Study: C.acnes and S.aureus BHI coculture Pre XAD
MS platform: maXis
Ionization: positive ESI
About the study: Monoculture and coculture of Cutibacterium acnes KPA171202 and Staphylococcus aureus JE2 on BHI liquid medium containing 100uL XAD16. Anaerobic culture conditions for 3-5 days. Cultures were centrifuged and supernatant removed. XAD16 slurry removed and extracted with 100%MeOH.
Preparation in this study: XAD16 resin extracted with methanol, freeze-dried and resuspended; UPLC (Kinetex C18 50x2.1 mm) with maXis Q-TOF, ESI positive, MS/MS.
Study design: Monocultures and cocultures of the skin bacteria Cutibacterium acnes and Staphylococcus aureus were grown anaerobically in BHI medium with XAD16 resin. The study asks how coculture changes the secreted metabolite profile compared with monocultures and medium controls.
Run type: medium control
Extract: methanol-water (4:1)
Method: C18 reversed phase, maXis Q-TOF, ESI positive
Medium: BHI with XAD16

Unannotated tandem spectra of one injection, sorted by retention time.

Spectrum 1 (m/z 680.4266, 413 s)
102.068; 12% / 124.082; 12% / 129.093; 15% / 131.088; 20% / 133.086; 100% / 146.094; 14% / 147.102; 24% / 151.086; 15% / 168.108; 14% / 173.100; 14% / 177.112; 78% / 180.105; 14% / 191.128; 34% / 195.112; 15% / 199.092; 13% / 202.118; 11% / 221.137; 15% / 230.113; 19%

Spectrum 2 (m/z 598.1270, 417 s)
102.067; 13% / 124.080; 14% / 129.090; 15% / 133.085; 100% / 146.094; 17% / 147.101; 27% / 173.098; 18% / 173.113; 12% / 177.112; 49% / 180.105; 12% / 191.126; 23% / 195.112; 13% / 197.126; 10% / 199.093; 12% / 202.118; 14% / 221.138; 11% / 235.153; 10% / 266.127; 12%

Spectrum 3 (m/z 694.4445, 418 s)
101.061; 9% / 129.090; 11% / 131.087; 14% / 133.086; 100% / 147.102; 17% / 153.102; 8% / 158.093; 7% / 173.101; 8% / 173.115; 12% / 177.112; 66% / 178.113; 8% / 180.105; 11% / 191.127; 26% / 195.111; 9% / 199.094; 8% / 202.119; 7% / 221.139; 13% / 235.153; 15%

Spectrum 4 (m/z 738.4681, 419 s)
101.060; 11% / 129.091; 13% / 131.089; 11% / 133.086; 100% / 147.102; 20% / 151.085; 10% / 173.116; 15% / 177.112; 74% / 178.112; 12% / 188.105; 10% / 190.120; 11% / 191.128; 20% / 221.138; 16% / 229.154; 43% / 235.153; 12% / 297.192; 11% / 301.129; 15% / 398.180; 20%

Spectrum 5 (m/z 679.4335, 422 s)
129.090; 14% / 131.089; 20% / 133.086; 100% / 146.093; 14% / 147.101; 27% / 168.106; 15% / 173.096; 17% / 173.117; 12% / 177.111; 94% / 180.107; 13% / 191.128; 27% / 195.113; 16% / 199.093; 11% / 209.126; 12% / 221.138; 22% / 229.154; 16% / 230.113; 12% / 235.154; 18%

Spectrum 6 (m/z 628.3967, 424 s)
124.079; 16% / 129.091; 19% / 132.103; 14% / 133.085; 100% / 146.094; 13% / 147.103; 32% / 151.086; 12% / 153.102; 20% / 158.093; 13% / 173.102; 17% / 175.114; 13% / 177.112; 78% / 191.127; 25% / 199.091; 15% / 202.118; 16% / 221.137; 19% / 235.152; 13% / 360.190; 14%

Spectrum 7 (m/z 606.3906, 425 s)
102.068; 13% / 129.091; 30% / 133.086; 100% / 147.101; 21% / 151.085; 11% / 173.099; 14% / 173.117; 22% / 177.112; 80% / 178.114; 10% / 180.107; 14% / 187.113; 10% / 191.128; 16% / 199.095; 14% / 205.143; 12% / 221.140; 11% / 235.153; 12% / 239.143; 11% / 523.310; 12%

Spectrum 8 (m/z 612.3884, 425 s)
129.090; 13% / 131.087; 16% / 133.086; 100% / 146.093; 11% / 147.101; 23% / 151.087; 11% / 173.100; 14% / 175.097; 10% / 175.113; 14% / 177.112; 76% / 180.105; 14% / 187.113; 12% / 191.128; 29% / 199.095; 11% / 205.142; 16% / 221.137; 17% / 235.154; 12% / 283.174; 11%

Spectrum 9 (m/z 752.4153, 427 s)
131.089; 22% / 133.086; 100% / 147.104; 24% / 177.113; 79% / 191.128; 47% / 201.122; 34% / 221.136; 19% / 229.118; 27% / 231.078; 59% / 244.093; 34% / 248.103; 19% / 284.163; 26% / 359.138; 18% / 456.153; 22% / 457.142; 23% / 474.165; 67% / 750.125; 23% / 750.454; 20%

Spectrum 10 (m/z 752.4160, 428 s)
129.101; 25% / 133.086; 100% / 147.104; 25% / 177.112; 75% / 187.143; 29% / 191.128; 39% / 201.123; 47% / 231.079; 81% / 244.092; 42% / 248.106; 25% / 284.162; 28% / 315.129; 25% / 359.139; 31% / 456.154; 34% / 474.164; 81% / 587.245; 26% / 750.122; 24% / 750.460; 26%

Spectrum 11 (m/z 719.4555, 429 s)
129.090; 17% / 131.088; 12% / 133.086; 100% / 147.102; 37% / 153.102; 16% / 173.115; 16% / 175.115; 14% / 177.111; 70% / 180.104; 21% / 191.127; 30% / 199.095; 15% / 202.119; 17% / 215.127; 14% / 221.137; 14% / 224.130; 13% / 235.155; 15% / 253.155; 12% / 421.241; 12%

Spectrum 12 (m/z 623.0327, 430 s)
133.086; 20% / 177.111; 11% / 191.126; 5% / 289.941; 5% / 331.952; 10% / 351.959; 9% / 353.955; 4% / 393.969; 19% / 413.976; 14% / 415.972; 12% / 455.986; 16% / 457.982; 7% / 475.992; 21% / 477.987; 35% / 540.004; 93% / 541.007; 11% / 558.016; 29% / 623.029; 100%

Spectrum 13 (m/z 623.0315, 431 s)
133.086; 19% / 147.101; 6% / 177.112; 16% / 289.943; 8% / 329.956; 5% / 331.954; 13% / 351.959; 7% / 393.970; 21% / 413.976; 16% / 415.971; 13% / 455.987; 25% / 457.984; 7% / 475.993; 23% / 477.988; 37% / 540.004; 100% / 541.007; 12% / 558.015; 36% / 623.031; 93%

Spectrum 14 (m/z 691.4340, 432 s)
129.090; 21% / 131.090; 15% / 133.086; 100% / 146.093; 13% / 147.101; 35% / 151.085; 13% / 153.101; 15% / 173.098; 15% / 173.117; 18% / 177.112; 87% / 187.113; 17% / 191.127; 24% / 195.111; 14% / 199.098; 14% / 202.119; 13% / 221.139; 17% / 235.155; 14% / 363.144; 13%

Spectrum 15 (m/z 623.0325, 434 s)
133.085; 12% / 177.111; 7% / 289.943; 5% / 291.938; 5% / 331.953; 11% / 351.958; 8% / 373.966; 5% / 393.970; 19% / 413.976; 15% / 415.973; 14% / 455.987; 18% / 457.984; 6% / 475.995; 22% / 477.990; 39% / 540.006; 92% / 541.008; 9% / 558.016; 32% / 623.033; 100%

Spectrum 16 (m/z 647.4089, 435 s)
129.092; 15% / 133.086; 100% / 146.094; 22% / 147.101; 20% / 153.101; 12% / 158.093; 11% / 173.114; 12% / 177.111; 58% / 180.104; 12% / 191.126; 29% / 195.111; 16% / 199.094; 12% / 205.141; 12% / 213.112; 11% / 221.138; 14% / 229.154; 11% / 235.154; 12% / 567.336; 10%

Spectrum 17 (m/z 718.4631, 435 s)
101.061; 11% / 129.091; 17% / 131.069; 11% / 131.088; 13% / 133.086; 100% / 147.102; 26% / 153.104; 8% / 175.108; 9% / 177.113; 53% / 191.128; 23% / 199.095; 11% / 205.143; 14% / 215.127; 8% / 221.138; 15% / 229.151; 9% / 235.155; 9% / 523.308; 10% / 537.323; 9%

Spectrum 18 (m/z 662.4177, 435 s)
103.073; 10% / 129.091; 23% / 131.089; 24% / 133.086; 100% / 146.093; 18% / 147.101; 26% / 153.100; 18% / 173.116; 23% / 177.112; 79% / 178.117; 11% / 180.104; 17% / 191.126; 30% / 195.110; 12% / 202.121; 14% / 203.102; 35% / 205.144; 10% / 221.139; 13% / 235.155; 11%

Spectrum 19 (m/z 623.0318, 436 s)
133.086; 13% / 177.113; 8% / 287.948; 5% / 289.944; 6% / 331.954; 13% / 351.960; 11% / 393.970; 23% / 413.977; 17% / 415.972; 14% / 455.987; 21% / 457.985; 5% / 475.993; 24% / 477.988; 38% / 540.006; 100% / 541.009; 14% / 558.017; 36% / 559.021; 6% / 623.033; 99%

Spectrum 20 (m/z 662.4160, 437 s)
129.091; 22% / 131.088; 12% / 133.086; 100% / 136.076; 15% / 147.101; 27% / 158.093; 11% / 173.099; 16% / 173.116; 13% / 175.113; 12% / 177.112; 71% / 178.113; 10% / 180.104; 17% / 191.127; 32% / 202.118; 17% / 203.103; 41% / 231.140; 13% / 235.153; 14% / 625.375; 10%

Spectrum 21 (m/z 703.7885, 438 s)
101.061; 11% / 103.076; 16% / 129.091; 16% / 131.090; 19% / 133.085; 100% / 138.098; 7% / 146.094; 10% / 147.102; 31% / 161.116; 8% / 173.116; 20% / 175.095; 10% / 177.112; 57% / 191.127; 33% / 205.143; 12% / 221.137; 15% / 235.155; 10% / 249.169; 8% / 279.180; 8%

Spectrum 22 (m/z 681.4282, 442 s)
109.078; 12% / 129.090; 23% / 133.085; 100% / 146.094; 13% / 147.101; 42% / 158.095; 12% / 171.097; 11% / 173.115; 14% / 175.113; 15% / 177.112; 78% / 178.113; 12% / 180.106; 14% / 191.128; 52% / 202.120; 11% / 205.143; 11% / 213.110; 11% / 221.137; 12% / 235.154; 15%

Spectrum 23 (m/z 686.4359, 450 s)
129.091; 19% / 133.086; 100% / 147.100; 38% / 173.117; 24% / 177.111; 39% / 180.105; 18% / 187.115; 17% / 191.127; 41% / 197.127; 12% / 199.092; 12% / 205.144; 18% / 221.138; 15% / 229.153; 27% / 235.152; 20% / 239.139; 15% / 249.168; 14% / 360.195; 17% / 435.255; 11%

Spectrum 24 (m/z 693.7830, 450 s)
103.078; 19% / 129.089; 13% / 133.085; 100% / 138.097; 14% / 147.101; 51% / 158.095; 13% / 161.115; 14% / 171.098; 17% / 173.102; 17% / 177.111; 53% / 178.114; 16% / 191.129; 36% / 199.090; 14% / 205.145; 28% / 215.131; 13% / 229.151; 13% / 235.152; 16% / 249.170; 13%

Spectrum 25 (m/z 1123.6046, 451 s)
227.101; 17% / 247.133; 16% / 295.168; 70% / 344.181; 90% / 345.181; 32% / 392.218; 60% / 393.220; 23% / 454.219; 16% / 472.238; 47% / 511.292; 32% / 512.297; 17% / 539.287; 100% / 540.289; 46% / 583.323; 46% / 624.371; 19% / 652.372; 96% / 653.378; 48% / 780.431; 30%

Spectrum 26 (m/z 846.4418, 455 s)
119.085; 46% / 120.088; 3% / 129.055; 6% / 133.084; 3% / 135.080; 20% / 147.067; 3% / 217.119; 1% / 229.153; 2% / 245.115; 2% / 281.136; 15% / 282.145; 3% / 295.121; 1% / 415.211; 41% / 416.214; 10% / 417.214; 2% / 433.250; 2% / 437.193; 100% / 438.192; 4%

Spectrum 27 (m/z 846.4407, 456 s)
107.089; 3% / 119.085; 48% / 120.087; 5% / 129.054; 6% / 129.092; 3% / 130.054; 3% / 135.080; 22% / 147.065; 4% / 177.113; 7% / 229.156; 3% / 244.132; 3% / 281.138; 17% / 282.139; 4% / 344.182; 3% / 415.214; 29% / 416.216; 10% / 437.194; 100% / 438.191; 4%

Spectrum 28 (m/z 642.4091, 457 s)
129.090; 26% / 133.085; 76% / 138.094; 16% / 143.106; 19% / 147.100; 49% / 160.110; 15% / 171.099; 14% / 177.114; 74% / 187.112; 15% / 191.130; 28% / 239.149; 16% / 283.177; 13% / 311.205; 17% / 352.231; 18% / 437.195; 100% / 438.193; 20% / 523.312; 16% / 537.325; 16%

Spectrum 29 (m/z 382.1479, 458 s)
95.070; 6% / 123.113; 10% / 138.052; 6% / 176.144; 6% / 183.149; 8% / 213.036; 100% / 214.041; 11% / 221.126; 6% / 235.107; 9% / 240.098; 7% / 259.113; 6% / 291.170; 6% / 322.136; 7% / 324.147; 8% / 335.146; 14% / 336.226; 6% / 337.126; 8% / 380.185; 5%

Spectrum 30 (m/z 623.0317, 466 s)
287.946; 6% / 289.943; 6% / 290.926; 4% / 331.953; 10% / 333.949; 4% / 351.961; 8% / 393.972; 21% / 413.975; 14% / 415.970; 14% / 455.986; 18% / 457.982; 6% / 475.993; 23% / 477.990; 39% / 540.004; 100% / 541.006; 10% / 558.014; 31% / 559.020; 4% / 623.029; 88%

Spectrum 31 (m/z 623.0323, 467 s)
289.944; 6% / 290.928; 5% / 331.954; 11% / 333.950; 5% / 351.959; 7% / 353.954; 5% / 393.970; 23% / 413.976; 17% / 415.975; 12% / 455.986; 20% / 457.982; 7% / 475.993; 18% / 477.989; 38% / 540.005; 100% / 541.006; 11% / 558.017; 31% / 559.018; 5% / 623.032; 96%

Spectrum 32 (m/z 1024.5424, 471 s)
148.062; 15% / 217.136; 15% / 245.110; 60% / 295.163; 90% / 296.167; 31% / 342.187; 18% / 355.158; 20% / 373.171; 24% / 392.216; 93% / 455.262; 24% / 511.289; 35% / 539.283; 100% / 540.291; 35% / 583.321; 49% / 584.321; 20% / 652.361; 48% / 653.381; 30% / 780.429; 20%

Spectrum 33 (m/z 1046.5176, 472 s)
138.054; 3% / 203.093; 4% / 208.104; 3% / 227.098; 3% / 229.154; 8% / 245.111; 14% / 259.152; 4% / 261.118; 5% / 295.085; 4% / 302.185; 3% / 344.180; 5% / 345.181; 4% / 485.285; 4% / 583.311; 4% / 671.388; 3% / 931.477; 4% / 1043.461; 5% / 1046.516; 100%

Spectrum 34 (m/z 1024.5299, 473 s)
245.111; 83% / 246.114; 21% / 295.164; 99% / 314.188; 30% / 355.163; 31% / 373.174; 35% / 392.218; 97% / 393.216; 24% / 455.263; 19% / 486.264; 19% / 511.290; 47% / 539.284; 100% / 540.290; 54% / 583.323; 59% / 584.317; 20% / 652.371; 74% / 653.370; 34% / 780.436; 27%

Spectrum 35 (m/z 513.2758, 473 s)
120.084; 9% / 148.062; 15% / 167.122; 12% / 170.122; 9% / 195.113; 12% / 217.135; 20% / 218.140; 10% / 245.111; 100% / 246.121; 12% / 247.118; 8% / 283.130; 11% / 295.166; 27% / 296.175; 9% / 342.178; 13% / 358.212; 20% / 392.210; 8% / 427.269; 15% / 486.269; 8%

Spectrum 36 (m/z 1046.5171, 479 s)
140.065; 2% / 189.064; 2% / 245.110; 5% / 288.116; 3% / 342.184; 4% / 355.162; 4% / 356.154; 4% / 441.258; 3% / 442.138; 3% / 533.262; 3% / 544.274; 3% / 598.353; 3% / 607.247; 3% / 644.267; 2% / 798.316; 4% / 927.515; 3% / 1002.531; 3% / 1046.514; 100%

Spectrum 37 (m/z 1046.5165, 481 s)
245.112; 10% / 274.093; 7% / 284.146; 4% / 306.080; 4% / 320.154; 5% / 345.184; 4% / 385.213; 4% / 393.215; 4% / 423.227; 5% / 430.205; 6% / 433.274; 5% / 583.325; 5% / 584.330; 4% / 639.402; 5% / 703.237; 5% / 827.418; 4% / 979.605; 4% / 1046.524; 100%

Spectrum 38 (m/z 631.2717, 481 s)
105.069; 8% / 120.085; 13% / 133.086; 10% / 176.128; 11% / 183.091; 9% / 184.076; 20% / 211.142; 11% / 220.152; 22% / 229.097; 100% / 229.151; 8% / 230.098; 27% / 241.083; 12% / 244.133; 8% / 249.168; 21% / 258.110; 15% / 485.206; 11% / 572.248; 8% / 631.276; 17%

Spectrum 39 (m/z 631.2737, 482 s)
120.083; 7% / 176.130; 7% / 183.092; 8% / 184.075; 17% / 185.099; 5% / 199.095; 7% / 220.152; 7% / 229.096; 100% / 230.104; 7% / 231.103; 8% / 241.081; 11% / 249.159; 5% / 250.161; 6% / 258.110; 15% / 259.115; 6% / 264.177; 8% / 283.148; 6% / 337.106; 5%

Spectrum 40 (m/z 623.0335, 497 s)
289.944; 6% / 291.940; 5% / 329.959; 5% / 331.953; 12% / 351.960; 9% / 353.955; 5% / 393.971; 23% / 413.977; 13% / 415.975; 16% / 455.988; 19% / 457.980; 8% / 475.992; 20% / 477.989; 39% / 540.007; 100% / 541.010; 12% / 558.017; 28% / 559.018; 5% / 623.032; 94%

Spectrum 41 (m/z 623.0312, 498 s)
289.943; 8% / 329.957; 5% / 331.956; 11% / 351.959; 9% / 353.955; 6% / 393.970; 20% / 413.977; 16% / 415.972; 15% / 455.987; 23% / 457.983; 6% / 475.992; 21% / 477.988; 42% / 478.987; 4% / 540.007; 99% / 541.009; 14% / 558.015; 33% / 559.019; 5% / 623.031; 100%

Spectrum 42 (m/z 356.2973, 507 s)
95.087; 12% / 101.042; 13% / 119.051; 21% / 133.069; 10% / 136.112; 26% / 137.063; 15% / 147.078; 13% / 151.079; 13% / 154.122; 11% / 165.091; 33% / 182.117; 100% / 183.102; 22% / 200.128; 92% / 201.133; 11% / 224.141; 12% / 294.241; 15% / 312.251; 28% / 315.277; 12%

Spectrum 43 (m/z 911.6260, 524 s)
103.119; 4% / 146.134; 4% / 149.098; 4% / 170.056; 6% / 229.149; 5% / 233.153; 4% / 244.132; 6% / 263.137; 6% / 267.075; 4% / 304.997; 4% / 367.225; 6% / 431.287; 4% / 505.231; 3% / 909.604; 4% / 911.626; 100%

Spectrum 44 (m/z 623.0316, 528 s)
289.943; 6% / 290.925; 5% / 331.954; 10% / 351.961; 8% / 353.957; 5% / 373.962; 4% / 393.970; 22% / 413.978; 13% / 415.973; 11% / 455.987; 19% / 457.984; 6% / 475.994; 23% / 477.990; 36% / 478.987; 5% / 540.007; 100% / 541.008; 10% / 558.017; 32% / 623.034; 90%

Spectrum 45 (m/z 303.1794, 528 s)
119.071; 8% / 123.013; 5% / 137.007; 13% / 142.127; 5% / 153.004; 11% / 155.021; 12% / 156.996; 10% / 171.015; 100% / 172.013; 5% / 173.015; 6% / 182.088; 5% / 204.063; 8% / 209.115; 8% / 221.104; 9% / 222.107; 7% / 225.138; 5% / 237.095; 16% / 257.129; 6%

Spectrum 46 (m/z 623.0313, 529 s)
287.949; 5% / 289.944; 9% / 329.959; 6% / 331.956; 12% / 351.961; 7% / 353.956; 6% / 391.974; 6% / 393.971; 21% / 413.978; 14% / 415.972; 15% / 455.988; 21% / 457.987; 7% / 475.994; 22% / 477.989; 38% / 540.005; 100% / 541.008; 12% / 558.018; 32% / 623.032; 95%

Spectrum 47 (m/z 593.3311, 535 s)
166.087; 7% / 170.060; 7% / 185.082; 7% / 188.083; 5% / 206.164; 5% / 209.074; 5% / 221.135; 5% / 239.158; 7% / 245.115; 7% / 247.209; 5% / 308.163; 5% / 310.312; 10% / 311.289; 5% / 396.373; 9% / 530.282; 5% / 574.410; 5% / 591.396; 8% / 593.332; 100%

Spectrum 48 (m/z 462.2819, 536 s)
151.110; 11% / 160.079; 10% / 162.128; 22% / 163.113; 15% / 181.122; 47% / 208.132; 31% / 209.133; 11% / 216.103; 14% / 226.144; 34% / 229.045; 12% / 244.214; 10% / 290.133; 21% / 350.158; 20% / 402.264; 19% / 403.263; 22% / 459.323; 21% / 460.320; 12% / 462.281; 100%

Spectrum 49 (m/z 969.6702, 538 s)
117.091; 4% / 163.134; 3% / 209.085; 4% / 233.144; 3% / 244.134; 4% / 245.109; 4% / 285.086; 5% / 299.134; 3% / 342.089; 4% / 346.140; 3% / 379.266; 3% / 391.288; 3% / 397.142; 3% / 535.179; 4% / 584.285; 3% / 758.153; 3% / 967.658; 7% / 969.667; 100%

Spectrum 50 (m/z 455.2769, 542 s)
120.077; 2% / 147.115; 2% / 165.073; 2% / 183.138; 2% / 190.123; 2% / 192.993; 2% / 213.062; 3% / 213.151; 2% / 222.225; 2% / 226.144; 2% / 240.176; 2% / 245.099; 2% / 261.070; 2% / 263.107; 2% / 279.081; 2% / 325.157; 2% / 369.127; 13% / 455.276; 100%

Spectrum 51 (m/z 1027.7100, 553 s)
96.992; 4% / 117.089; 5% / 153.097; 5% / 175.130; 4% / 239.252; 4% / 244.128; 4% / 245.112; 6% / 318.150; 4% / 488.319; 4% / 503.146; 4% / 541.192; 4% / 574.270; 4% / 595.251; 4% / 619.175; 4% / 653.216; 4% / 828.433; 10% / 1025.705; 12% / 1027.714; 100%

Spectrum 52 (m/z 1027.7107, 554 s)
117.092; 5% / 118.085; 8% / 265.124; 4% / 326.147; 5% / 386.181; 4% / 455.248; 5% / 456.281; 5% / 502.287; 4% / 555.331; 5% / 1024.404; 5% / 1027.714; 100%

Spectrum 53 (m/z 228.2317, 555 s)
102.090; 6% / 107.059; 7% / 108.064; 5% / 116.103; 7% / 124.089; 8% / 129.063; 5% / 141.066; 6% / 145.149; 5% / 148.087; 27% / 149.081; 12% / 167.052; 7% / 181.097; 6% / 183.091; 100% / 184.095; 9% / 188.090; 6% / 189.096; 5% / 189.110; 6% / 228.232; 82%

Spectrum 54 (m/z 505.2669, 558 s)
97.068; 3% / 107.083; 3% / 124.111; 17% / 133.092; 4% / 136.053; 100% / 138.049; 26% / 140.147; 3% / 162.068; 5% / 166.092; 3% / 189.089; 3% / 194.082; 3% / 218.129; 5% / 223.131; 3% / 276.162; 4% / 291.176; 4% / 461.267; 4% / 485.307; 3% / 505.271; 9%

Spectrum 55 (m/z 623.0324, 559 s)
269.936; 4% / 287.946; 4% / 289.943; 7% / 331.953; 10% / 351.959; 9% / 373.963; 4% / 393.971; 22% / 413.976; 13% / 415.972; 12% / 455.988; 20% / 457.983; 6% / 475.993; 22% / 477.988; 42% / 478.992; 5% / 540.006; 100% / 541.010; 10% / 558.017; 32% / 623.033; 93%

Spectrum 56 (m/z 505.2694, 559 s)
97.059; 5% / 115.077; 6% / 123.118; 7% / 124.113; 18% / 125.114; 5% / 136.052; 100% / 137.053; 9% / 138.051; 20% / 138.126; 6% / 206.080; 6% / 290.175; 8% / 294.172; 8% / 314.196; 6% / 461.268; 11% / 462.277; 9% / 486.322; 10% / 503.318; 9% / 505.274; 8%

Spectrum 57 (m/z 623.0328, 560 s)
269.935; 5% / 289.944; 7% / 291.939; 5% / 331.953; 11% / 351.960; 10% / 353.955; 5% / 393.971; 20% / 413.978; 14% / 415.973; 15% / 455.988; 18% / 457.985; 6% / 475.994; 21% / 477.989; 42% / 478.991; 4% / 540.005; 100% / 541.010; 12% / 558.018; 32% / 623.031; 97%

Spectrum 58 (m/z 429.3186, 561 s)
119.085; 3% / 134.108; 2% / 137.071; 5% / 155.022; 3% / 171.014; 11% / 175.149; 2% / 182.127; 4% / 189.163; 2% / 221.162; 3% / 237.217; 2% / 249.159; 4% / 255.099; 2% / 263.184; 2% / 267.170; 3% / 287.096; 2% / 288.110; 2% / 427.252; 2% / 429.318; 100%

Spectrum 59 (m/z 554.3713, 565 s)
115.075; 7% / 117.089; 13% / 171.012; 5% / 175.113; 5% / 175.133; 6% / 181.084; 7% / 201.102; 5% / 233.179; 9% / 255.153; 5% / 279.167; 5% / 300.305; 6% / 331.202; 7% / 389.253; 6% / 447.287; 13% / 488.331; 7% / 551.274; 5% / 551.629; 13% / 554.372; 100%

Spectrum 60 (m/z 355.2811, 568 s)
107.084; 5% / 114.021; 6% / 118.074; 5% / 119.054; 13% / 130.052; 6% / 133.067; 5% / 137.064; 9% / 152.988; 5% / 156.078; 7% / 163.091; 6% / 168.102; 7% / 224.200; 5% / 234.105; 5% / 297.254; 5% / 306.358; 10% / 308.132; 11% / 314.088; 5% / 355.283; 100%

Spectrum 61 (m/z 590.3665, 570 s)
216.135; 10% / 234.149; 19% / 235.135; 11% / 244.136; 12% / 262.145; 24% / 263.150; 11% / 280.154; 36% / 281.156; 16% / 310.313; 10% / 418.219; 16% / 478.239; 11% / 479.259; 9% / 528.327; 10% / 530.342; 47% / 531.348; 11% / 587.547; 52% / 588.546; 19% / 590.370; 100%

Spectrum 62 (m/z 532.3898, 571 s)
99.083; 23% / 119.086; 27% / 132.106; 20% / 188.142; 21% / 215.140; 16% / 229.157; 25% / 231.176; 13% / 233.000; 14% / 236.162; 13% / 243.138; 15% / 253.183; 12% / 277.172; 14% / 323.207; 14% / 422.210; 27% / 489.268; 23% / 529.323; 16% / 529.361; 12% / 532.387; 100%

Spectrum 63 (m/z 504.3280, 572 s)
181.121; 11% / 197.082; 8% / 206.119; 9% / 208.133; 16% / 236.127; 28% / 254.140; 18% / 332.182; 25% / 388.249; 13% / 390.189; 15% / 392.205; 26% / 393.208; 11% / 444.314; 30% / 445.319; 9% / 461.269; 12% / 462.268; 10% / 485.319; 11% / 502.309; 14% / 504.325; 100%

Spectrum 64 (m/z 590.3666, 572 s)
150.128; 13% / 189.127; 11% / 216.140; 16% / 234.150; 39% / 280.152; 40% / 281.156; 13% / 310.308; 17% / 358.201; 12% / 418.217; 17% / 428.253; 13% / 470.319; 18% / 478.245; 11% / 530.343; 56% / 531.351; 22% / 587.550; 56% / 588.366; 12% / 588.550; 38% / 590.365; 100%

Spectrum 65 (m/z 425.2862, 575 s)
109.103; 2% / 127.075; 2% / 135.102; 2% / 142.118; 2% / 156.074; 2% / 197.014; 3% / 198.987; 2% / 223.016; 2% / 229.004; 2% / 232.999; 3% / 266.132; 2% / 315.134; 2% / 324.324; 12% / 325.330; 3% / 363.255; 3% / 377.154; 2% / 423.274; 5% / 425.288; 100%

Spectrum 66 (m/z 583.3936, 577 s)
101.071; 6% / 117.088; 6% / 175.133; 7% / 215.164; 7% / 233.176; 7% / 291.214; 11% / 318.187; 6% / 335.197; 17% / 389.245; 12% / 391.252; 7% / 409.272; 14% / 421.257; 27% / 422.257; 8% / 427.256; 10% / 505.326; 9% / 558.012; 31% / 581.342; 6% / 583.395; 100%

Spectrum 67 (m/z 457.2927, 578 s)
115.075; 5% / 123.070; 5% / 125.097; 5% / 130.048; 4% / 130.071; 4% / 137.092; 5% / 155.086; 4% / 196.107; 5% / 235.233; 4% / 299.101; 4% / 339.121; 4% / 369.229; 5% / 395.101; 4% / 411.171; 4% / 455.198; 5% / 457.293; 100%

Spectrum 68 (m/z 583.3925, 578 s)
117.093; 11% / 175.133; 8% / 205.167; 9% / 233.177; 16% / 313.191; 11% / 325.213; 7% / 363.262; 8% / 367.226; 11% / 389.248; 16% / 390.256; 9% / 409.272; 14% / 421.255; 24% / 427.245; 11% / 429.277; 10% / 447.296; 14% / 558.018; 27% / 581.407; 12% / 583.394; 100%

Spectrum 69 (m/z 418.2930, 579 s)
110.060; 6% / 114.053; 5% / 141.061; 6% / 171.135; 6% / 178.132; 5% / 191.038; 5% / 193.045; 4% / 263.123; 5% / 279.176; 5% / 304.170; 6% / 306.168; 15% / 309.142; 5% / 336.233; 5% / 373.183; 7% / 381.286; 21% / 382.270; 5% / 416.283; 5% / 418.289; 100%

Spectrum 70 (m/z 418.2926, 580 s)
100.026; 4% / 101.058; 4% / 171.136; 5% / 198.185; 4% / 206.117; 6% / 234.117; 5% / 279.169; 6% / 291.173; 6% / 304.152; 14% / 306.162; 9% / 307.172; 7% / 336.226; 8% / 337.237; 6% / 381.282; 15% / 382.287; 6% / 383.287; 4% / 403.188; 4% / 418.289; 100%

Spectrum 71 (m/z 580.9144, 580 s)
115.074; 26% / 117.090; 60% / 175.131; 100% / 176.133; 25% / 233.174; 70% / 299.064; 46% / 313.200; 46% / 325.207; 17% / 331.212; 41% / 335.186; 26% / 371.234; 22% / 387.241; 18% / 389.251; 78% / 429.278; 18% / 447.288; 48% / 505.333; 42% / 521.400; 37% / 563.367; 21%

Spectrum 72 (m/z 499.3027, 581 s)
125.020; 3% / 149.059; 3% / 156.061; 5% / 161.133; 3% / 164.989; 3% / 165.089; 14% / 181.119; 17% / 227.025; 4% / 253.180; 5% / 254.140; 5% / 301.111; 3% / 325.232; 6% / 328.220; 6% / 334.236; 4% / 335.216; 6% / 354.120; 3% / 496.372; 3% / 499.303; 100%

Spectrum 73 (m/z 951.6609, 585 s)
157.122; 10% / 229.148; 3% / 233.171; 2% / 288.224; 2% / 291.067; 2% / 315.088; 2% / 387.187; 1% / 483.365; 2% / 520.227; 2% / 573.503; 2% / 642.468; 2% / 892.519; 2% / 949.654; 2% / 951.658; 100%

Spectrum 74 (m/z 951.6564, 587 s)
157.122; 2% / 158.124; 2% / 215.162; 2% / 229.051; 2% / 247.091; 2% / 291.053; 2% / 293.138; 2% / 312.202; 1% / 332.114; 2% / 344.173; 2% / 402.139; 2% / 451.276; 2% / 464.225; 1% / 483.156; 2% / 644.294; 1% / 947.708; 2% / 951.658; 100%
